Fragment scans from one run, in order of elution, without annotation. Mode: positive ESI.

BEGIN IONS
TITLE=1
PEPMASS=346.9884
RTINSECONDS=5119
186.9685 35
191.1631 16
245.1566 12
247.2186 13
249.2216 16
259.1318 24
261.0390 14
262.0326 34
264.9841 41
285.1369 16
287.0765 36
289.1541 51
291.1498 12
301.3740 23
305.1155 21
311.2608 15
329.2463 100
330.2478 22
END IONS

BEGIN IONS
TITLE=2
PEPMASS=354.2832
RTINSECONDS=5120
103.0024 100
175.0141 61
267.1792 4
268.3210 2
269.0991 3
273.1700 3
280.1755 2
285.0862 4
294.2167 7
295.0661 4
296.1465 5
297.1220 2
311.2065 2
312.2231 3
318.1263 2
319.2135 2
336.2557 22
337.2697 26
END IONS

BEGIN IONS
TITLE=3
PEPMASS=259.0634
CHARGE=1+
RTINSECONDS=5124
156.9533 54
159.1389 6
161.0690 6
177.0094 15
197.8281 13
199.1009 25
200.0215 9
201.0689 15
212.1286 7
214.0605 6
215.0939 11
217.0078 100
223.0486 7
230.1884 5
231.1238 6
240.2530 28
241.0961 61
242.1245 25
END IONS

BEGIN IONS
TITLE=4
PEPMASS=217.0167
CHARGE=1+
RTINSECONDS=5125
111.0788 6
114.0946 4
114.9788 4
129.0917 5
155.0602 30
156.1543 6
157.0188 100
157.9013 6
159.0402 2
171.1993 3
173.0338 26
174.1083 5
175.0702 14
175.9647 3
181.0462 4
189.1039 4
199.0887 39
200.0774 4
END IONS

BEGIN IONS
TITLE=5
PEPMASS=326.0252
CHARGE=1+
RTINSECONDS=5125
207.9751 1
222.9932 7
223.9776 15
224.9781 75
233.1641 1
248.9733 2
265.0042 2
266.0051 38
266.9884 100
267.1156 1
END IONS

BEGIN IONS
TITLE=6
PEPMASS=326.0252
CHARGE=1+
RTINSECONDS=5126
139.0435 4
181.1201 3
237.1828 4
249.0962 3
252.1953 4
263.2408 4
264.3139 3
265.1728 12
265.9989 100
266.9619 30
268.0513 6
270.1238 3
283.3360 3
284.2415 4
291.3535 3
307.2308 25
308.2585 37
309.1681 9
END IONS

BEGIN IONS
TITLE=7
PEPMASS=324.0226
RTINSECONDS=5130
222.9759 17
238.9994 6
264.0026 45
264.9864 100
END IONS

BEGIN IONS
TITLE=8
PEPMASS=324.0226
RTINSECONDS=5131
123.0673 10
178.9951 18
180.0753 14
181.0679 11
208.9962 10
214.1032 8
235.1289 11
239.0873 28
264.0596 74
264.9969 81
266.0667 20
278.2018 11
280.2349 10
282.1469 9
296.3493 11
305.2024 62
306.2112 100
307.2404 38
END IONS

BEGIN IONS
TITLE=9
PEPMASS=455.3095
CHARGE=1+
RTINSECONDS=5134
267.1574 25
281.2314 11
315.1940 20
325.2765 12
329.2339 25
359.1899 25
367.3110 21
370.1298 23
371.1503 25
373.0068 47
381.2720 21
395.2627 68
396.2362 15
397.2264 33
413.3203 12
419.5000 14
437.3069 100
438.4008 27
END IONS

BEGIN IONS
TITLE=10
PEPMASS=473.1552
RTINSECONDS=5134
95.0862 5
98.9922 4
103.0749 13
104.9916 10
116.9679 17
154.9062 5
177.1626 4
195.0354 100
206.9687 4
217.0176 5
237.0816 23
263.0406 6
296.9413 6
305.0925 20
361.1556 66
379.8565 4
417.2177 76
437.4701 5
END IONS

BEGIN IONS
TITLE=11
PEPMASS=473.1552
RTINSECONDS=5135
194.9785 9
237.0160 100
385.3426 6
387.2483 6
388.1091 6
389.0789 5
391.1183 11
399.2308 9
411.4101 4
413.2394 16
415.2065 12
417.2657 75
429.2607 5
430.4672 5
437.2426 5
454.4252 8
455.3163 29
456.3435 10
END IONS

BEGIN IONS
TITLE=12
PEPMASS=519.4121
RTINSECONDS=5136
255.1514 6
333.2420 4
387.2197 4
434.2761 4
437.3613 11
445.3185 7
457.4821 6
458.7497 6
459.3849 27
460.1048 5
461.2667 13
462.2161 4
476.5331 5
477.4653 6
501.4501 70
502.4558 14
510.5431 4
519.4073 100
END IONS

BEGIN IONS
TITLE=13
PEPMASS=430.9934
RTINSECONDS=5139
94.0690 3
98.9836 100
104.9918 79
149.0443 5
208.9526 44
210.9494 21
251.0254 3
292.9128 4
311.2933 62
312.2957 10
316.9225 4
320.9176 8
341.0128 5
342.0170 10
343.0138 24
361.0240 11
364.8649 4
371.1661 4
END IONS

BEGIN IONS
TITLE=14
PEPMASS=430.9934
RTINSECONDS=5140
104.9079 14
209.0141 15
211.0339 12
237.1019 21
311.3737 100
312.3494 35
319.0309 57
320.9438 95
342.1136 20
343.1031 41
349.0672 54
370.2579 15
371.2694 49
373.1190 35
389.4170 11
395.3434 19
412.3806 23
413.4236 69
END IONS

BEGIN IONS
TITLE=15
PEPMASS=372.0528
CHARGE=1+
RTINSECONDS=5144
253.1397 1
283.1848 3
287.0415 12
289.8955 7
290.9773 5
295.1704 2
309.3475 1
312.1115 4
313.0941 3
313.9836 100
314.9814 8
329.1440 1
330.1348 2
337.3361 1
353.2772 5
354.3031 8
355.2221 6
356.0765 9
END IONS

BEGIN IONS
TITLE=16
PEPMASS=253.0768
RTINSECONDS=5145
123.0163 6
138.1184 11
151.0207 4
165.1792 5
169.0293 8
177.1508 4
178.2249 5
179.1567 5
181.1915 5
193.0413 65
194.1202 5
195.1106 12
196.1457 20
207.2161 9
210.9944 100
217.2062 10
235.2225 76
236.2078 17
END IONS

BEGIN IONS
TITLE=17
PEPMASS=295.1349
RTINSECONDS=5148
123.1087 7
141.1025 4
168.9276 4
179.1067 10
193.1919 5
207.1445 16
219.1659 4
221.1882 7
233.2615 6
235.1636 26
237.1832 28
239.2032 4
249.2977 6
251.1662 5
253.1727 10
276.2855 8
277.2337 100
278.2005 20
END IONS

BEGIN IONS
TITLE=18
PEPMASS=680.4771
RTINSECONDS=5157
508.4585 13
514.6517 12
595.1838 59
596.1247 31
599.1956 17
603.6491 23
606.4482 16
617.0609 15
620.3782 69
621.2913 25
622.3959 63
623.3106 31
624.4567 76
637.1269 29
644.5388 16
645.4646 13
662.5739 100
663.5398 72
END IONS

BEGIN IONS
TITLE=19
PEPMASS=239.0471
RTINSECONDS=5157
116.9676 65
117.9709 26
120.9729 3
124.1122 2
134.9782 4
138.0001 39
152.8899 2
162.0000 20
179.0265 45
180.0108 3
180.9945 27
182.1535 13
195.0356 42
196.0390 100
196.1689 3
197.0403 50
221.2023 3
222.1845 5
END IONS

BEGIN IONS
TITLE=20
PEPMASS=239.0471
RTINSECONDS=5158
124.0989 4
132.9809 8
138.1164 3
139.1400 3
151.0931 2
165.1137 2
177.1616 4
178.9930 100
181.0714 8
182.1132 14
193.1860 4
195.0233 34
196.0066 85
196.9967 61
203.2455 4
220.2408 3
221.1392 53
222.1902 10
END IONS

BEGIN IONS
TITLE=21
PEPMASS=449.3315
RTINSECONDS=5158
95.0855 58
97.0998 46
109.1015 48
123.1171 50
138.8965 32
149.0223 100
150.0265 97
179.0267 49
266.9863 69
361.1928 34
389.2326 43
431.4029 44
END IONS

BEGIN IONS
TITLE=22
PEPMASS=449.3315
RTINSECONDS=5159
85.0989 12
141.1378 15
142.1132 15
289.0906 13
290.1841 9
291.2212 17
309.1917 9
361.3833 10
364.0288 13
367.1781 13
387.2803 12
389.1825 44
390.1992 15
391.1712 31
405.4827 15
431.3562 100
432.2609 23
433.1299 9
END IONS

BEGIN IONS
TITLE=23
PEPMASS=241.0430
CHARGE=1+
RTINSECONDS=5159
122.9703 4
139.9680 31
139.9969 100
140.9808 7
158.0073 7
163.9682 22
163.9969 43
177.0079 15
180.9944 19
181.0235 71
181.1697 12
181.9785 92
182.0089 6
182.9912 56
187.0034 15
199.0332 6
213.9933 6
223.1442 5
END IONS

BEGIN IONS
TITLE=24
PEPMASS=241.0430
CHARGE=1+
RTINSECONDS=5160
113.1206 2
139.0702 2
153.0631 2
154.1943 2
163.1387 2
180.1207 4
180.9647 100
181.8856 52
183.0511 5
195.1281 7
197.0240 4
198.0682 3
199.0624 10
205.0779 11
209.0596 3
222.1655 8
223.0997 51
224.1742 6
END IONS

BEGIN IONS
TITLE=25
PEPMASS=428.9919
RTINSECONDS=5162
98.9836 53
104.9918 34
147.0655 14
149.0444 14
161.0190 4
181.0822 5
186.9929 4
208.9528 26
309.2770 15
311.2893 4
318.9219 4
324.9845 4
341.0168 100
343.1288 3
359.0270 48
362.9498 3
364.8675 5
371.1637 7
END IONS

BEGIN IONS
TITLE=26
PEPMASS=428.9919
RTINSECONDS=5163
259.1077 7
267.2110 7
269.0607 10
309.2639 12
311.3065 11
318.8784 39
341.0359 100
343.1277 7
344.1533 9
347.0475 28
355.2674 7
359.1936 12
368.2614 10
369.1191 23
371.0989 25
410.3070 16
411.2677 44
412.3019 8
END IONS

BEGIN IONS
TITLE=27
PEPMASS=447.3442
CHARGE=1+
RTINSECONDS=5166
83.0908 2
85.0699 25
99.0435 19
141.0787 79
148.9792 9
167.0096 1
289.0888 100
307.1864 36
365.1086 1
387.1791 2
389.3171 2
429.4394 6
430.3627 2
431.2129 7
END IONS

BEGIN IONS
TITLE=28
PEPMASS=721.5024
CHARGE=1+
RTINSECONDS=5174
184.1017 17
581.1141 15
589.3530 12
636.3494 21
637.3215 23
639.5203 24
640.2827 13
661.4821 75
662.3063 24
663.5620 40
677.4661 17
678.6267 14
679.4449 16
685.4807 20
690.5486 14
703.0122 33
703.7155 100
704.6572 34
END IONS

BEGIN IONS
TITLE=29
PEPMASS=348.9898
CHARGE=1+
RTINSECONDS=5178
151.1175 7
187.0555 9
221.2280 7
233.1560 5
243.1555 7
261.2249 6
267.0901 41
272.9970 10
289.0900 27
290.1974 8
291.2381 24
303.3561 14
305.2000 9
306.6919 5
307.3105 12
321.3595 5
331.2684 100
332.3348 20
END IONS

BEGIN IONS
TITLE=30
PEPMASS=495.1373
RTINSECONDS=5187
95.0849 1
104.9916 1
109.1010 1
156.9586 1
217.0186 2
238.9981 1
259.0640 100
327.0764 10
383.1395 37
439.2018 60
END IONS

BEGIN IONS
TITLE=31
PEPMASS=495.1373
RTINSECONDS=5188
259.0624 100
323.1605 2
383.2062 4
410.2497 4
413.3697 9
421.4311 3
434.4077 3
435.3820 11
436.4573 2
437.3885 6
439.3032 83
450.6909 2
451.4063 2
459.3426 4
465.3807 2
476.5472 7
477.4226 17
478.4251 2
END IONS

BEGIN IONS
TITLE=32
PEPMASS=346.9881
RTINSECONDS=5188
104.9918 100
153.9333 14
177.0135 17
184.9831 20
259.1600 13
263.2413 15
285.1792 17
286.9789 29
289.0422 12
319.2970 16
329.2422 16
329.2873 17
END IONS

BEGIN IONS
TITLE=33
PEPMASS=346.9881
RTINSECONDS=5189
186.9631 17
188.9653 11
207.0617 14
233.0205 13
249.0377 14
259.2251 16
265.0026 22
271.2787 12
287.0001 60
289.0650 36
301.2470 16
303.2304 15
305.2316 13
319.2483 24
328.3810 15
329.3238 100
330.2543 19
338.7860 11
END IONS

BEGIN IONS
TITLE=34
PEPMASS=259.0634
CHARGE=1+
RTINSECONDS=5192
99.0557 3
140.0077 3
146.0632 3
156.8958 25
167.1145 5
170.0501 3
176.0288 3
177.0917 9
198.0710 6
199.1995 13
200.0760 9
200.9964 7
215.1968 10
216.9142 100
230.1746 3
240.1812 15
241.1035 63
242.1057 19
END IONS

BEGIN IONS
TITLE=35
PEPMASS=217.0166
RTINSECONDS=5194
59.0058 5
111.0373 3
114.0435 6
115.0151 7
147.1110 4
149.0905 4
151.1133 3
155.0620 31
157.0782 100
158.0067 7
161.0171 4
173.0588 44
174.1163 6
175.0626 12
175.9736 5
189.2116 4
198.1759 5
199.1281 43
END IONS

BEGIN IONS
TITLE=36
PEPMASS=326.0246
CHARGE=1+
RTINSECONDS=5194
98.9837 17
153.0695 10
163.0332 3
171.0801 2
207.9761 2
215.0249 6
223.9942 46
224.9783 100
228.0918 2
229.1007 4
233.0356 15
249.9735 14
251.0468 7
253.1405 2
266.0048 9
266.9864 97
267.0113 14
267.9921 7
END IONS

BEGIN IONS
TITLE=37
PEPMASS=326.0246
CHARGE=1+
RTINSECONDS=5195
122.9887 4
133.1277 6
137.0453 6
174.9578 4
177.0820 4
183.1030 5
197.0217 12
245.0256 14
251.0727 35
253.1220 7
266.1921 8
267.1019 100
268.1434 3
269.1547 7
283.1696 4
285.2107 6
308.3094 10
309.3096 24
END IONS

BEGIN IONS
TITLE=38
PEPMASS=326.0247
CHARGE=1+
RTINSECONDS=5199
237.1785 4
238.2819 4
241.0185 5
244.0228 3
251.1971 4
263.2183 5
264.8541 10
266.0578 100
266.9633 26
279.2026 4
284.0133 8
289.2704 4
290.2313 4
291.1683 6
298.2549 5
307.1817 31
308.2012 47
309.2345 12
END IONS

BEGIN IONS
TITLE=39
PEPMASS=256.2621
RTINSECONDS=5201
123.0997 8
137.0390 12
138.1068 7
168.0744 7
175.0950 9
177.1054 6
181.1194 9
183.0099 9
196.0573 35
197.1270 20
198.1072 13
212.0826 13
214.0829 20
220.2425 23
221.2373 7
238.1754 100
239.0835 67
240.1048 9
END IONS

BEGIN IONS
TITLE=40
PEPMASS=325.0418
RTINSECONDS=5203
137.0927 5
177.1353 5
181.0337 7
193.0910 7
237.1646 6
243.0628 10
251.1693 11
263.2032 8
264.2146 13
264.9769 100
265.9395 25
267.0987 21
279.2696 6
283.2353 10
289.2643 11
306.2238 22
307.2025 86
308.1905 5
END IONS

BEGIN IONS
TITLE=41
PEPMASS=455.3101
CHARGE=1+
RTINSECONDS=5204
209.0262 14
309.1626 15
315.1544 22
323.2558 13
325.1828 19
329.2540 26
367.2554 15
370.0276 20
371.1729 38
373.0316 44
374.0907 12
381.2854 11
395.1864 49
396.2468 12
397.2284 20
419.4154 14
437.3384 100
438.3757 31
END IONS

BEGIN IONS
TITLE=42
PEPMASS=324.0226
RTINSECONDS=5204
179.0263 2
222.9759 17
238.9992 6
264.0025 44
264.9863 100
END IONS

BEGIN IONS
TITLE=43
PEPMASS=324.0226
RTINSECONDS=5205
179.0236 18
180.0602 14
223.0100 10
239.0754 28
242.1606 10
261.2485 10
263.1455 18
264.0598 79
265.0096 74
266.0855 23
277.2415 8
278.2890 10
282.2252 15
288.2307 12
289.2922 12
305.2559 62
306.2432 100
307.1508 40
END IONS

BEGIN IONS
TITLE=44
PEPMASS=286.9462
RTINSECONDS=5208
104.9918 100
177.0669 12
204.9564 3
205.0430 2
207.9664 1
213.1131 1
END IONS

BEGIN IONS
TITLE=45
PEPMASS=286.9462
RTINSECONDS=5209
104.8751 100
155.1019 8
177.0655 8
187.2324 4
204.9388 16
213.1085 10
215.0994 7
225.0505 4
227.2282 16
228.1557 7
228.9856 18
241.1775 4
244.1112 5
245.0360 8
259.2076 5
268.2967 8
269.1342 32
270.0940 12
END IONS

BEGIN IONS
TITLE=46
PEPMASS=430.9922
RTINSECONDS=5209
98.9836 100
104.9918 88
105.1321 5
147.0656 4
149.0450 6
153.1189 4
186.9937 4
208.9527 51
210.9495 22
224.8430 4
226.9769 3
311.2934 79
312.2967 17
320.9190 11
341.0145 5
342.0174 12
343.0142 28
361.0233 10
END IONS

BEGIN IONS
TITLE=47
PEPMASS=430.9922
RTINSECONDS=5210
104.9181 15
208.8915 21
237.0014 25
311.2906 98
312.3217 18
318.9356 43
320.9093 100
341.0909 13
342.0873 16
343.0425 41
349.0050 55
361.0210 11
371.2158 32
372.1638 14
373.2289 27
412.3521 17
413.2957 74
414.2974 12
END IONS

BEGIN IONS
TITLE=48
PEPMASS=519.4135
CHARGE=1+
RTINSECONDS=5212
253.1659 13
311.2826 9
327.2228 8
391.1894 8
417.3705 8
431.4321 7
434.2903 23
435.1735 14
437.2290 20
445.4316 9
459.4005 37
460.3836 13
461.3069 35
473.4704 9
475.4446 9
477.4252 11
501.4897 100
502.4712 34
END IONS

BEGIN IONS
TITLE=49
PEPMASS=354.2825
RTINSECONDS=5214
103.0102 100
175.0395 62
182.0079 2
266.1855 4
267.1016 8
269.1190 3
280.1062 3
281.0359 3
285.1805 2
294.1654 6
295.1511 3
296.1541 4
297.0929 3
318.2688 4
319.2694 3
320.3541 3
336.3367 29
337.2769 37
END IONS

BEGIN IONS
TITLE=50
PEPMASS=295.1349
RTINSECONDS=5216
123.0466 5
151.1440 4
157.0567 4
177.0275 4
179.0442 11
207.1382 12
211.1149 4
221.1544 6
223.2559 6
234.1397 4
235.2148 20
237.1026 27
249.2125 7
253.2866 4
259.0743 11
276.3302 8
277.1884 100
278.1832 12
END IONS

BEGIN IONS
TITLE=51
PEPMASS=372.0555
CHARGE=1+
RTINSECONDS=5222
260.2152 2
268.2203 2
283.3402 6
287.0100 10
289.9379 6
290.9038 6
311.3386 2
312.2744 5
313.2599 5
313.9967 100
315.0189 10
327.2408 2
336.1453 2
337.2418 2
353.3309 4
354.2712 8
355.2228 10
356.0747 11
END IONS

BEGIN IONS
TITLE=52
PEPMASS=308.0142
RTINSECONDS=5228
167.0585 8
178.0111 20
247.1815 25
248.1254 30
249.2850 14
250.1521 16
251.2604 8
262.1889 9
263.1407 10
264.1470 11
266.0555 15
266.9536 81
272.1725 9
273.2272 11
280.2455 9
289.2454 26
290.1562 100
291.2219 38
END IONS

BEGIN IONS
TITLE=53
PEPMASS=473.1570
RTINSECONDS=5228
99.0430 3
103.0748 8
104.9920 11
116.9672 8
123.1141 3
179.9449 4
186.1056 4
195.0356 74
225.9672 4
237.0824 46
267.1177 4
296.9410 6
332.1171 4
355.1870 4
361.1560 31
399.2007 5
417.2178 100
457.5278 4
END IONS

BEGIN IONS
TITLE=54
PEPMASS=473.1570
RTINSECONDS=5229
195.0570 6
237.0259 100
289.0259 3
341.2140 4
385.3065 8
388.1875 7
389.1615 7
391.1349 8
413.0926 22
414.1050 5
415.2746 12
416.2696 5
417.2161 86
417.8275 3
437.2849 5
454.4062 7
455.4026 35
456.3368 6
END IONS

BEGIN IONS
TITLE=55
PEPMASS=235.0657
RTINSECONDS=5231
108.9262 1
114.9516 4
116.9675 1
130.9831 3
132.9624 14
156.9989 12
175.0089 3
179.1059 2
188.1419 1
193.0197 100
217.1554 1
235.0678 14
END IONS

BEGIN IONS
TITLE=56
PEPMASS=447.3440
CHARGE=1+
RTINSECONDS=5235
83.0125 2
85.0039 27
99.0520 24
141.0597 86
148.9744 8
167.0453 2
286.7961 2
287.7205 2
289.0961 100
307.1861 38
359.1681 1
387.2643 3
389.3197 3
403.2399 1
429.4265 7
430.3400 1
431.2258 8
END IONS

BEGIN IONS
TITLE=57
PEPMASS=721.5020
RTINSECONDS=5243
183.9536 24
437.0690 10
463.3588 14
589.5317 13
597.5161 10
603.4487 11
636.1974 17
637.2155 24
639.3358 35
661.5524 61
662.6605 14
663.4608 25
678.0670 9
679.8517 9
691.5592 12
702.8344 27
703.6797 100
704.6288 24
END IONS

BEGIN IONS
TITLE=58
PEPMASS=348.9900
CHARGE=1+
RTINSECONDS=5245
151.1534 7
163.0661 8
179.0738 11
186.9888 11
195.0745 7
209.0363 10
235.2216 12
261.1385 10
267.0067 29
289.0881 29
291.1342 18
292.2231 7
303.2409 9
307.1882 18
313.1613 8
330.3477 14
331.2147 100
332.2215 10
END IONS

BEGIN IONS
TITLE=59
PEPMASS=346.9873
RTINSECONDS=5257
177.1638 13
186.9697 22
249.2420 11
262.1515 18
265.0244 25
269.1506 10
275.1993 13
285.1859 10
286.2446 13
287.1549 38
289.0050 30
301.3676 16
302.2651 10
303.2380 10
304.9865 20
328.2900 17
329.3112 100
330.2096 14
END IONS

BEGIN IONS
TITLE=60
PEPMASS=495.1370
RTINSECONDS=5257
217.0170 1
259.0638 100
383.1391 10
413.3327 1
439.2014 37
END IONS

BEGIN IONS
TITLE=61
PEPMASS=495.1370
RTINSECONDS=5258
259.0570 100
321.2857 2
363.2133 2
377.3519 2
383.1972 4
393.3175 2
407.3365 3
410.2038 2
413.0913 8
421.2862 2
433.6508 3
435.1152 13
437.3916 5
439.2351 87
459.0593 6
476.5326 10
477.4062 22
478.4093 3
END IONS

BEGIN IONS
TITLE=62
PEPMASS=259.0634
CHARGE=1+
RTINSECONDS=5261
137.0938 6
156.9163 44
177.1727 11
185.1399 6
186.0707 6
187.1394 8
189.2180 7
199.1322 26
211.2710 5
212.0688 5
214.0584 9
215.1692 14
216.9929 100
223.1247 11
231.0716 5
240.1991 13
241.1587 54
242.1746 13
END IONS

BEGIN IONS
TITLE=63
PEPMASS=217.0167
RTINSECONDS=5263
59.0866 9
111.1006 5
114.1087 2
115.0869 7
129.0587 3
135.0304 2
155.0304 38
156.0544 4
157.0384 100
157.9956 15
159.9264 3
161.1438 4
164.0950 2
173.0648 39
175.0353 10
176.0864 5
199.0608 43
200.1729 2
END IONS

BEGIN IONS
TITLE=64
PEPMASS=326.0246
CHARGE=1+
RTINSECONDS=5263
98.9837 16
153.0694 8
163.0338 3
171.0799 2
197.0771 2
215.0252 5
223.9941 44
224.9782 100
228.0933 2
229.1008 3
233.0354 13
249.9732 15
251.0457 6
253.1401 2
266.0053 8
266.9863 96
267.0115 13
267.9925 7
END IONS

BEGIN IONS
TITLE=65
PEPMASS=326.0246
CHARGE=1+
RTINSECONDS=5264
122.9837 4
133.0273 7
137.0332 5
174.9200 4
181.0831 5
196.9833 9
239.0889 4
244.9941 12
250.9355 40
253.0557 8
265.2184 4
266.0102 4
266.9628 100
269.0252 6
285.1231 8
308.2973 9
309.1602 27
310.2578 4
END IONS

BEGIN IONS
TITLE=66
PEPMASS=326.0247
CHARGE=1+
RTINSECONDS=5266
222.9926 3
223.9777 6
224.9782 32
248.9724 2
265.0040 2
266.0052 41
266.9885 100
END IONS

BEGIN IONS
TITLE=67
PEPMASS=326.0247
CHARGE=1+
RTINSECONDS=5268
86.1048 4
183.1167 4
193.0608 4
241.0316 5
263.1699 4
265.0399 12
265.9403 100
266.9770 30
268.1265 8
280.2657 4
283.1939 3
284.1122 4
289.3289 5
290.2671 4
291.1542 3
307.2207 35
308.1380 30
309.1639 13
END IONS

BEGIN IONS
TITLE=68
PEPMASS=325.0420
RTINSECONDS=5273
123.1126 4
137.1541 4
181.0456 11
193.1567 9
237.1993 9
242.9466 13
251.1852 9
264.0968 8
264.9939 100
266.0366 27
267.1157 24
282.2950 4
283.2941 7
289.3050 11
296.3299 3
306.3264 19
307.2047 84
308.1740 10
END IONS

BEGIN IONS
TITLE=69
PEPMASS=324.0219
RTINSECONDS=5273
179.0264 2
222.9758 19
238.9994 6
264.0024 41
264.9862 100
265.0847 1
END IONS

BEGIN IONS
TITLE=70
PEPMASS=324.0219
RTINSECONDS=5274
179.1375 12
180.1237 10
180.9861 12
209.0563 13
235.0162 14
239.0909 20
263.2084 14
264.1392 87
265.0028 68
266.0527 35
267.1177 9
278.3289 13
280.2270 9
281.1703 12
282.1837 9
305.2567 68
306.2280 100
307.2759 32
END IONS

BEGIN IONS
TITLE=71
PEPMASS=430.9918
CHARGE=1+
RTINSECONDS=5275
98.9836 100
99.8886 3
104.9917 61
106.8719 3
149.0446 5
159.1684 3
184.9840 4
208.9523 28
210.9492 13
311.2933 88
312.2978 16
316.9273 7
341.0155 4
342.0156 5
343.0140 17
344.6751 4
361.0211 7
396.4319 3
END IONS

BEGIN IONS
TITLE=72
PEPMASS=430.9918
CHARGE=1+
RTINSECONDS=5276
104.9734 22
211.0201 9
237.1230 16
311.3043 100
318.9791 53
320.9152 95
342.1216 14
343.0623 23
346.0662 11
349.0812 52
369.3696 7
370.3889 10
371.1188 31
373.1635 22
395.1504 12
412.4301 21
413.4128 53
414.3297 9
END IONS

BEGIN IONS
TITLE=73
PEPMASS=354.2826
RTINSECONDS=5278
103.0121 100
175.0592 54
194.1520 2
267.0981 7
269.2034 3
272.0563 2
273.1766 2
294.2012 6
295.1886 4
296.1513 3
297.2066 3
308.3431 2
311.1573 2
312.2766 3
313.2951 2
318.3922 3
336.2799 23
337.2789 31
END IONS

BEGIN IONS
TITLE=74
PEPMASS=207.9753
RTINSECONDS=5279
114.0074 13
123.0433 19
124.8504 30
136.1053 12
137.9523 12
148.1586 17
149.0351 14
151.0467 10
162.0309 12
164.0728 12
165.1478 13
166.1380 74
167.0368 13
180.2120 36
189.1339 35
190.1377 27
191.1619 100
198.1647 29
END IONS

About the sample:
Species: Homo sapiens
Mass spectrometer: LTQ Orbitrap Velos
Study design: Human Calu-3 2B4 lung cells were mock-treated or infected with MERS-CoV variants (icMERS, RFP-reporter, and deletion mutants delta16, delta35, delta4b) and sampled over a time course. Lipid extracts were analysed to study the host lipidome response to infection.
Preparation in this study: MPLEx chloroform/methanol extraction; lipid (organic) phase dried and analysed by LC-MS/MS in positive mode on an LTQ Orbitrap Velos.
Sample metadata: time: 7 hours; material: Calu-3 2B4 cells; method: lipidomics, positive mode; treatment: MERS-CoV delta4b mutant infection
Study: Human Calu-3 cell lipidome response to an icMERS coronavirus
